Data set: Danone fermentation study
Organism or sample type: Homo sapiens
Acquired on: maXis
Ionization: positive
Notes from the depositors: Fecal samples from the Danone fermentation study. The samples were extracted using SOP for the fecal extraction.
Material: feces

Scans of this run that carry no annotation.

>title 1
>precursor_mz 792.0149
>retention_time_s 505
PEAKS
158.9677[6]
184.8885[5]
226.9503[8]
365.1307[4]
388.8520[5]
664.4044[5]
744.8574[5]
745.1721[6]
745.5069[6]
756.3122[5]
756.5097[10]
757.0074[5]
757.5231[100]
757.8220[4]
758.0204[72]
758.5267[36]
759.0297[22]
759.5160[8]
788.2054[6]
789.4835[8]
789.5540[7]
789.6333[6]

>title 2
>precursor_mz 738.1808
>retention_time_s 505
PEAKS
99.0818[68]
115.0749[29]
117.0927[52]
157.1053[29]
166.1247[34]
175.1319[62]
186.1269[42]
226.9477[46]
233.1756[77]
273.1861[29]
306.2043[33]
389.2495[68]
409.2717[60]
447.2963[40]
496.3281[46]
505.3379[45]
525.3527[67]
679.4540[34]
735.4586[68]
735.4949[100]
735.9940[75]
736.4971[44]

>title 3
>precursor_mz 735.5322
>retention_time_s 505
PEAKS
99.0780[25]
101.0977[43]
115.0729[30]
117.0914[100]
137.1011[30]
157.1234[35]
175.1310[29]
215.1455[41]
226.9500[32]
233.1753[30]
247.8328[32]
291.2225[41]
325.2150[39]
409.2684[26]
409.7634[25]
438.2852[79]
447.2974[38]
467.3138[27]
496.3278[36]
525.3569[46]
698.4598[42]
698.9572[45]

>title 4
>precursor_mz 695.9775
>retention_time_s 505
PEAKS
87.0435[98]
184.8894[41]
216.9243[22]
226.9498[52]
258.1701[46]
284.8100[17]
291.1941[16]
311.2980[20]
316.2043[16]
337.0959[20]
355.2776[16]
371.2430[20]
420.8891[25]
430.8820[16]
559.8889[19]
603.4061[22]
675.4450[47]
675.9615[18]
677.4766[20]
680.4664[17]
693.4778[28]
695.9672[100]

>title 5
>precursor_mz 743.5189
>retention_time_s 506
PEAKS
81.0306[44]
99.0797[54]
101.0958[43]
115.0758[65]
117.0925[64]
157.1053[40]
175.1356[40]
186.1230[77]
215.1489[43]
233.1777[56]
244.1653[42]
273.1900[100]
302.2090[83]
331.2226[42]
389.2506[86]
447.2931[78]
505.3388[43]
563.3786[88]
619.4033[38]
621.4227[46]
679.4589[41]
737.5066[64]

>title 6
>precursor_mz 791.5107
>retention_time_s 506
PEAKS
158.9647[6]
218.9175[7]
226.9407[7]
320.8712[5]
338.7295[5]
362.9130[8]
366.1408[7]
730.0219[6]
737.5125[6]
744.8434[13]
745.1805[6]
748.5311[5]
756.5158[8]
757.0113[16]
757.5216[100]
758.0234[89]
758.5254[63]
758.8597[5]
759.0207[22]
787.5248[8]
788.0568[6]
789.4852[9]

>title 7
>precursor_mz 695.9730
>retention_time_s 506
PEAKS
81.0299[14]
87.0437[77]
101.0683[10]
158.9655[14]
226.9563[14]
316.2142[10]
353.8042[10]
357.1949[10]
375.2117[14]
420.8804[12]
591.3916[11]
646.4274[19]
647.3952[10]
649.4221[12]
675.4464[30]
690.3755[12]
692.4487[10]
692.5266[10]
693.4492[22]
693.4835[31]
694.4406[11]
695.9803[100]

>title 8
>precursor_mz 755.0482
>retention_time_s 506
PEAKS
115.0739[28]
117.0930[37]
184.0751[24]
184.8842[22]
186.1236[29]
244.1648[22]
302.2095[31]
331.2063[38]
387.2361[23]
389.2533[24]
447.3023[34]
503.2979[22]
505.3478[35]
561.3661[21]
563.3807[35]
564.3794[29]
621.4172[46]
677.4485[23]
679.4682[23]
751.5196[36]
753.4764[24]
755.0455[100]

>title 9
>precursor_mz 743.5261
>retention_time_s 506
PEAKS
99.0809[33]
115.0752[60]
117.0946[55]
157.1224[34]
186.1247[100]
215.1449[73]
233.1775[48]
244.1656[61]
302.2045[35]
331.2276[32]
389.2560[74]
409.2724[31]
447.2985[75]
503.3228[45]
505.3399[65]
545.3647[41]
563.3810[46]
621.4258[54]
679.4622[47]
737.4952[47]
738.5144[36]
743.5365[90]

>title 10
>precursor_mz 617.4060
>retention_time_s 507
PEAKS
81.0293[4]
117.0956[5]
132.0991[5]
158.9621[5]
177.1143[4]
206.1323[4]
227.9561[5]
235.1607[8]
253.1435[4]
293.2090[4]
322.8710[4]
337.1003[6]
338.1155[8]
425.1120[4]
472.9334[4]
573.3778[5]
614.4058[5]
614.9202[9]
615.4280[8]
615.4756[8]
615.5801[8]
617.4086[100]

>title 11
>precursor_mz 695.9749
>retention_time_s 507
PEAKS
87.0443[31]
88.0490[21]
90.9766[13]
139.0733[16]
158.9645[15]
175.1293[15]
200.9503[33]
216.9240[24]
226.9523[37]
255.1547[15]
258.1631[22]
287.1877[16]
404.0399[14]
420.8749[13]
422.7663[13]
646.9235[17]
675.4617[26]
675.9478[23]
692.4670[15]
693.4854[31]
694.4521[15]
695.9752[100]

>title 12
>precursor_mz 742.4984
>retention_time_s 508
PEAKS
81.0327[9]
87.0440[9]
99.0815[12]
175.1351[10]
185.1179[11]
186.1217[10]
363.9162[8]
438.2820[8]
438.7898[9]
447.2932[16]
467.3138[13]
467.8098[10]
496.3356[8]
505.3270[9]
525.3534[9]
621.4095[9]
679.4685[10]
719.5001[15]
737.5012[9]
738.5002[8]
740.0267[9]
742.4993[100]

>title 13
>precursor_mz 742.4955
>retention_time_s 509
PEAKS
99.0797[6]
117.0896[6]
157.1207[6]
186.1208[4]
215.1440[5]
226.9506[6]
233.1729[6]
305.8748[4]
306.2045[5]
345.2323[4]
389.2582[4]
409.2678[4]
447.2922[7]
496.3219[5]
496.8377[5]
563.3708[5]
621.4186[8]
679.4615[11]
737.5039[9]
740.0215[6]
740.5244[6]
742.4981[100]

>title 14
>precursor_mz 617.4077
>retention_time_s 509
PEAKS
81.0311[4]
101.0941[5]
157.1228[4]
158.9644[6]
177.1201[4]
184.8942[4]
200.1167[3]
243.9433[3]
333.1571[3]
337.1050[10]
353.0461[3]
396.0992[3]
420.9160[4]
521.3408[4]
573.3561[7]
588.8862[4]
608.6672[3]
614.8877[4]
615.4294[7]
615.4824[3]
615.5814[6]
617.4103[100]

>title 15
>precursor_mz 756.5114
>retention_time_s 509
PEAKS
117.0889[4]
156.1094[3]
158.9654[4]
184.0729[7]
226.9507[3]
252.8762[3]
271.1516[3]
305.8787[3]
329.1957[3]
445.2276[4]
448.2733[3]
551.7513[3]
679.4568[3]
737.4855[3]
747.0239[4]
750.5365[3]
753.4525[3]
753.5342[4]
754.0327[5]
754.5141[7]
754.8655[6]
756.5118[100]

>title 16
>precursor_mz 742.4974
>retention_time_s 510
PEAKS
99.0842[6]
115.0761[6]
117.0916[5]
226.9500[4]
313.2000[5]
389.2528[6]
438.2883[7]
447.2945[5]
467.3073[8]
467.8099[5]
505.3387[6]
525.3544[5]
563.3720[4]
621.4171[10]
679.4558[5]
719.4962[10]
720.0015[6]
738.5251[5]
739.5200[5]
740.0193[12]
740.5403[6]
742.4988[100]

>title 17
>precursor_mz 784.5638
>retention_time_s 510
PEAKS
81.0289[23]
117.0918[21]
158.9671[16]
216.9396[16]
226.9527[75]
291.2144[16]
313.2006[15]
337.0992[14]
365.1322[15]
372.2577[14]
447.2967[20]
505.3328[28]
563.3907[14]
577.5197[13]
744.8414[23]
758.2902[16]
779.6810[14]
779.7434[16]
781.5381[18]
781.5828[16]
782.5695[16]
784.5707[100]

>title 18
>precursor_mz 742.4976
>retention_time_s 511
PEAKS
101.0978[4]
117.0918[7]
157.1231[4]
175.1333[4]
200.9524[4]
255.1606[3]
325.2191[4]
409.2691[5]
447.2932[7]
496.3376[8]
563.3733[4]
621.4257[6]
679.4720[5]
719.4951[10]
720.0000[4]
720.5037[5]
737.5033[6]
738.5092[3]
739.5294[4]
740.0276[4]
740.5273[7]
742.4983[100]

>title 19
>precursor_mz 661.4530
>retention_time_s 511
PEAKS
90.9754[5]
117.0908[5]
157.1130[5]
184.8895[4]
215.1491[5]
233.1815[3]
235.1760[5]
252.8826[6]
293.2049[3]
309.2821[4]
311.3083[8]
346.7823[3]
380.3429[3]
460.9284[3]
530.8617[4]
569.0335[3]
642.4393[3]
658.5139[3]
658.9817[6]
659.2401[4]
659.4656[8]
661.4547[100]

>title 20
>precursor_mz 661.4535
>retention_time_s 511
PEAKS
81.0321[3]
87.0426[2]
117.0855[3]
142.0539[2]
158.1253[3]
177.1254[2]
184.8877[2]
233.0770[2]
320.8608[3]
337.1053[2]
346.7903[2]
389.2646[2]
456.8483[2]
526.3228[2]
651.4603[4]
654.5453[2]
658.9240[2]
658.9701[5]
659.3823[2]
659.4750[6]
659.5146[5]
661.4519[100]

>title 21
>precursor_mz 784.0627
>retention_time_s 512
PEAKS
101.0957[16]
117.0910[53]
175.1298[30]
184.0744[19]
184.8899[27]
186.1197[21]
226.9506[18]
302.7135[21]
331.2177[18]
447.2966[41]
487.3277[22]
505.3289[22]
563.3699[18]
564.3702[18]
603.4124[14]
621.4256[29]
677.4488[14]
679.4610[22]
737.5047[35]
777.0605[14]
782.5367[20]
784.0649[100]

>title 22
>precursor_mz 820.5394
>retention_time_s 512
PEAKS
117.0915[6]
184.8882[9]
218.9187[5]
226.9503[9]
303.2076[4]
337.1104[5]
338.1020[6]
346.7970[4]
745.1968[7]
786.3486[4]
786.4196[7]
786.5392[91]
786.8674[6]
787.0442[100]
787.5499[45]
788.0430[17]
788.9867[4]
791.7015[4]
816.5648[7]
817.5477[4]
817.6003[5]
818.5964[8]

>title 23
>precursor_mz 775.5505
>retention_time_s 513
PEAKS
81.0332[16]
99.0797[24]
101.0970[24]
115.0757[23]
117.0919[72]
157.1198[30]
175.1346[64]
176.1363[15]
186.1246[54]
215.1450[62]
226.9545[23]
233.1753[43]
244.1664[100]
273.1849[56]
302.2101[61]
331.2224[23]
389.2599[31]
447.2880[35]
505.3355[36]
563.3748[20]
679.4515[30]
737.5015[18]

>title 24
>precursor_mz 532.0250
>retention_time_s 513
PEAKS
144.9284[2]
158.9597[4]
216.9219[2]
226.9524[6]
282.2730[2]
312.2169[2]
326.8927[2]
334.9852[2]
359.1075[2]
390.2434[2]
399.1860[2]
447.2363[2]
448.2879[2]
527.6782[2]
528.7734[3]
529.5556[2]
530.3347[7]
530.5028[2]
532.0270[100]

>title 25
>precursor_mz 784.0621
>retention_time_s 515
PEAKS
81.0315[9]
117.0913[26]
157.1250[9]
175.1345[11]
186.1257[10]
273.1853[10]
313.2001[12]
331.2161[19]
389.2508[20]
447.2975[19]
448.3006[8]
503.3167[10]
505.3369[30]
561.3600[10]
563.3768[33]
564.3815[11]
565.3729[9]
621.4189[14]
677.4447[9]
679.4549[29]
737.5093[15]
784.0598[100]

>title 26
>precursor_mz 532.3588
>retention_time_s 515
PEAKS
90.9770[6]
132.0443[3]
139.0779[3]
158.9649[10]
215.1207[3]
226.9524[21]
228.8188[4]
282.2795[6]
284.8231[3]
302.2098[3]
302.8254[3]
346.7856[4]
389.2498[3]
400.2892[3]
501.1196[4]
516.7329[3]
517.4682[3]
529.3896[4]
529.5015[5]
530.3463[9]
530.8037[6]
532.3582[100]

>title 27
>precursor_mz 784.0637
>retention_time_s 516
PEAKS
99.0812[12]
115.0746[10]
117.0928[15]
175.1323[21]
226.9527[14]
233.1762[17]
244.1675[11]
302.2051[12]
389.2497[20]
447.2952[30]
448.2937[15]
505.3369[27]
506.3382[15]
563.3725[29]
564.3846[14]
565.3900[12]
619.4001[12]
621.4176[27]
679.4573[17]
735.4952[14]
737.5038[29]
784.0630[100]

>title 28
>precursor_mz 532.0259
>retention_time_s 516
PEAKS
90.9791[4]
99.0815[3]
139.0736[6]
177.1170[2]
215.1465[4]
226.9516[16]
247.8292[3]
261.0461[2]
271.1534[3]
282.2764[3]
362.9283[2]
389.2479[2]
417.4106[3]
420.7835[2]
447.2638[3]
447.2916[5]
490.1164[3]
526.8593[3]
529.3243[2]
529.4031[4]
530.3528[4]
532.0237[100]

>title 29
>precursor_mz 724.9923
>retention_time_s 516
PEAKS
87.0438[63]
117.0905[21]
175.1402[13]
184.8880[16]
203.1215[11]
226.9541[33]
229.1451[16]
233.1759[10]
314.1991[11]
320.8688[18]
322.8924[10]
430.9094[12]
468.3182[10]
649.4092[10]
675.4531[22]
683.4433[13]
685.4373[16]
704.4649[48]
704.9811[37]
705.4848[12]
721.5194[12]
724.9938[100]

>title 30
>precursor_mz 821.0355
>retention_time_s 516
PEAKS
157.1038[3]
158.9591[4]
184.8856[4]
226.9515[5]
346.7921[4]
414.7802[3]
679.4760[3]
744.8366[3]
763.8693[4]
785.5215[6]
786.0300[19]
786.5419[100]
786.9224[3]
787.0443[83]
787.5447[39]
788.0552[20]
788.5489[7]
789.5874[3]
817.0665[3]
817.5554[4]
817.6327[5]
818.1403[3]
